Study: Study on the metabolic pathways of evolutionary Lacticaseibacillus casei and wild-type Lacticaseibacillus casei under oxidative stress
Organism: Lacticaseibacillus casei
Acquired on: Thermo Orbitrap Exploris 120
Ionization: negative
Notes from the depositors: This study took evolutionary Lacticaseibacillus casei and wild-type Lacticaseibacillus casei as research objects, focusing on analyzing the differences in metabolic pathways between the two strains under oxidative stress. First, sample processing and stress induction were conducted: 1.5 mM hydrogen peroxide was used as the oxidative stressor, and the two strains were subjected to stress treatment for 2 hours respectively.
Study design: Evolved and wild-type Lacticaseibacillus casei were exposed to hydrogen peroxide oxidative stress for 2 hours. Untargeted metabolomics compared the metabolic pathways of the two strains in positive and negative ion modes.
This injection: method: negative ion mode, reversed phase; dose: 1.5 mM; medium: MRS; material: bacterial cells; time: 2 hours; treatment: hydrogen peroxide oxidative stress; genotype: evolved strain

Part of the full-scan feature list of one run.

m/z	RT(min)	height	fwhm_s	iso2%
634.2560	3.50	2.0e6	4	12
277.0961	3.50	1.3e6	2	-
642.3473	3.50	5.1e5	3	-
356.0986	3.50	1.4e6	2	-
508.2412	3.50	6.0e5	3	-
736.3907	3.50	4.6e5	3	-
542.2470	3.51	8.6e5	2	-
915.4245	3.51	8.1e5	3	-
770.3582	3.51	6.6e5	2	-
491.1785	3.51	5.7e5	2	-
747.3323	3.51	4.3e5	3	-
328.2242	3.51	1.9e6	2	-
320.1616	3.51	1.8e6	2	-
439.2202	3.51	1.5e6	2	-
173.0932	3.51	1.2e6	2	-
427.2192	3.51	1.1e6	3	-
130.0873	3.51	1.1e6	3	-
300.1355	3.51	8.2e5	4	-
565.2628	3.51	7.1e5	2	-
482.2983	3.51	6.2e5	2	-
406.1386	3.51	5.5e5	2	-
257.1143	3.51	5.2e5	2	-
520.2506	3.51	5.0e5	3	-
326.1722	3.52	3.1e6	2	-
858.4008	3.52	3.1e6	2	14
312.1566	3.52	1.4e6	2	-
492.2571	3.52	6.6e5	3	-
448.2307	3.52	5.6e5	3	-
535.2403	3.52	5.2e5	2	-
705.3947	3.52	5.1e5	3	-
892.4542	3.52	2.3e6	3	-
674.3161	3.52	1.8e6	3	-
362.1488	3.52	9.5e5	2	-
75.8203	3.52	7.8e5	2	-
735.3293	3.52	6.6e5	2	-
647.3135	3.52	6.4e5	3	-
364.2009	3.52	5.1e5	2	-
334.1774	3.52	5.1e5	2	-
563.2919	3.52	5.0e5	5	-
385.2460	3.52	4.7e5	2	-
178.0510	3.53	1.3e6	2	-
469.2307	3.53	4.7e5	2	-
362.1355	3.53	4.6e5	2	-
357.2142	3.53	1.7e6	4	-
304.1039	3.53	1.3e6	7	-
573.2891	3.53	9.1e5	2	-
344.1825	3.53	5.8e5	3	-
258.1096	3.53	5.2e5	3	-
70.3699	3.53	5.1e5	3	-
723.3688	3.53	5.0e5	2	-
665.3275	3.53	4.6e5	3	-
210.0773	3.53	4.3e5	2	-
315.1198	3.53	2.5e6	4	-
358.1983	3.53	2.3e6	5	-
202.9753	3.53	8.5e5	3	-
415.1988	3.53	7.9e5	4	-
652.3676	3.53	7.6e5	4	-
378.1670	3.53	7.6e5	2	-
626.3520	3.54	2.6e6	2	7
589.2376	3.54	1.2e6	2	-
371.2299	3.54	9.7e5	4	-
340.2239	3.54	7.9e5	2	-
233.0569	3.54	7.4e5	2	-
366.1799	3.54	6.5e5	2	-
464.2248	3.54	5.3e5	3	-
421.2084	3.54	5.0e5	3	-
584.2129	3.54	4.9e5	2	-
452.2153	3.54	4.9e5	5	-
651.3250	3.54	4.2e5	3	-
657.3256	3.54	2.7e6	3	12
441.2355	3.54	1.7e6	3	-
577.2637	3.54	1.2e6	2	28
404.1463	3.54	9.2e5	2	-
751.4365	3.54	5.2e5	2	-
83.7094	3.54	5.1e5	2	-
884.4560	3.55	1.9e6	3	-
344.2189	3.55	1.1e6	5	-
673.3403	3.55	7.3e5	3	-
277.1558	3.55	1.1e6	2	-
602.3062	3.55	8.2e5	2	-
121.0295	3.55	6.9e5	15	-
696.3456	3.55	5.6e5	2	-
350.1850	3.55	5.6e5	4	-
607.3184	3.55	5.4e5	4	-
675.2634	3.55	4.2e5	3	-
197.1296	3.56	1.6e6	2	-
542.3202	3.56	1.2e6	1	-
188.0929	3.56	9.2e5	2	-
556.3365	3.56	7.3e5	2	-
242.1165	3.56	7.2e5	2	-
471.2450	3.56	6.4e5	2	-
756.3338	3.56	5.7e5	2	-
567.3148	3.56	4.8e5	5	-
580.2990	3.56	4.7e5	2	-
779.3555	3.56	4.3e5	4	-
273.0881	3.56	4.2e5	3	-
407.1454	3.56	4.2e5	2	-
431.2300	3.56	2.6e6	2	-
470.2620	3.56	2.5e6	4	-
766.3747	3.56	2.4e6	2	-
400.2088	3.56	1.8e6	1	-
304.1150	3.56	1.3e6	3	-
390.1306	3.56	1.2e6	3	-
598.2152	3.56	9.5e5	3	-
819.3722	3.56	9.1e5	2	23
336.1696	3.56	6.2e5	4	-
491.1196	3.56	4.6e5	2	-
91.0037	3.57	1.7e6	62	-
473.2256	3.57	1.5e6	3	-
275.1036	3.57	8.7e5	2	-
562.2520	3.57	8.5e5	2	-
691.3397	3.57	7.4e5	4	-
667.4029	3.57	7.1e5	2	-
559.2161	3.57	6.0e5	3	-
737.3477	3.57	5.9e5	3	-
908.4751	3.57	5.7e5	1	-
614.3408	3.57	4.5e5	2	-
372.2139	3.57	3.3e6	3	-
332.1253	3.57	1.9e6	4	-
229.1558	3.57	1.1e6	2	-
391.1976	3.57	8.7e5	2	-
611.2576	3.57	5.3e5	2	-
166.0227	3.57	5.1e5	8	-
293.1144	3.58	2.0e6	2	-
227.0132	3.58	2.0e6	2	-
356.1825	3.58	1.1e6	3	-
74.0390	3.58	9.1e5	2	-
537.2685	3.58	6.6e5	2	-
667.8346	3.58	5.7e5	2	-
376.1514	3.58	4.4e5	2	-
321.1094	3.58	4.4e5	6	-
243.1351	3.58	1.4e6	3	-
684.3856	3.58	1.1e6	2	-
525.3042	3.58	9.9e5	2	-
651.3000	3.58	5.6e5	2	-
823.3819	3.58	4.6e5	4	-
751.3640	3.59	2.0e6	2	-
249.0881	3.59	1.4e6	2	-
771.3684	3.59	1.2e6	3	19
480.2828	3.59	6.5e5	2	-
842.4039	3.59	4.2e5	2	-
491.2149	3.59	3.3e6	2	-
621.2898	3.59	2.1e6	2	29
645.2889	3.59	1.4e6	3	-
417.2143	3.59	9.2e5	3	-
404.1464	3.59	8.8e5	2	-
631.3194	3.59	7.8e5	2	-
409.2092	3.59	7.5e5	4	-
527.1918	3.59	6.2e5	2	39
819.4261	3.59	6.2e5	3	-
230.0671	3.59	4.9e5	2	-
440.2145	3.59	4.7e5	3	-
651.3455	3.59	4.4e5	4	-
157.0507	3.59	4.3e5	2	-
461.1678	3.60	3.4e6	4	4
650.2508	3.60	8.3e5	3	-
735.3669	3.60	4.8e5	4	-
372.1779	3.60	4.9e5	3	-
519.2666	3.60	4.8e5	3	-
836.4315	3.60	2.9e6	3	16
478.2308	3.60	1.5e6	2	-
488.2516	3.60	1.2e6	2	-
89.0266	3.60	5.4e5	1	-
746.3004	3.60	4.7e5	4	-
515.2711	3.60	4.5e5	2	-
525.2487	3.61	1.7e6	2	36
581.2948	3.61	1.5e6	3	17
532.2775	3.61	4.5e5	2	-
391.2095	3.61	2.8e6	2	-
603.2788	3.61	8.8e5	2	-
715.2825	3.61	7.7e5	2	-
869.4614	3.61	7.3e5	3	-
736.3900	3.62	2.7e6	3	10
378.2166	3.62	1.4e6	3	33
186.1136	3.62	9.1e5	3	-
362.2085	3.62	8.0e5	2	-
482.2141	3.62	7.4e5	2	-
153.0194	3.62	5.4e5	2	-
342.2398	3.62	3.0e6	3	-
665.3154	3.62	2.4e6	2	35
675.3454	3.62	1.9e6	2	-
250.0722	3.62	8.2e5	3	-
346.1408	3.62	6.8e5	2	-
565.1203	3.62	6.7e5	3	-
194.0459	3.62	6.6e5	2	-
263.1038	3.62	5.8e5	3	-
454.2309	3.62	5.8e5	4	-
492.2571	3.62	5.6e5	3	-
484.2415	3.62	5.0e5	3	-
826.3270	3.62	4.8e5	3	-
592.2416	3.62	4.4e5	2	-
602.2102	3.62	4.4e5	2	-
423.2249	3.63	1.3e6	2	-
640.3317	3.63	5.3e5	2	-
913.4873	3.63	1.2e6	3	12
236.0565	3.63	1.0e6	3	-
561.2779	3.63	8.0e5	3	-
560.2731	3.63	6.8e5	2	-
512.2369	3.63	5.4e5	3	-
427.2561	3.63	5.3e5	3	-
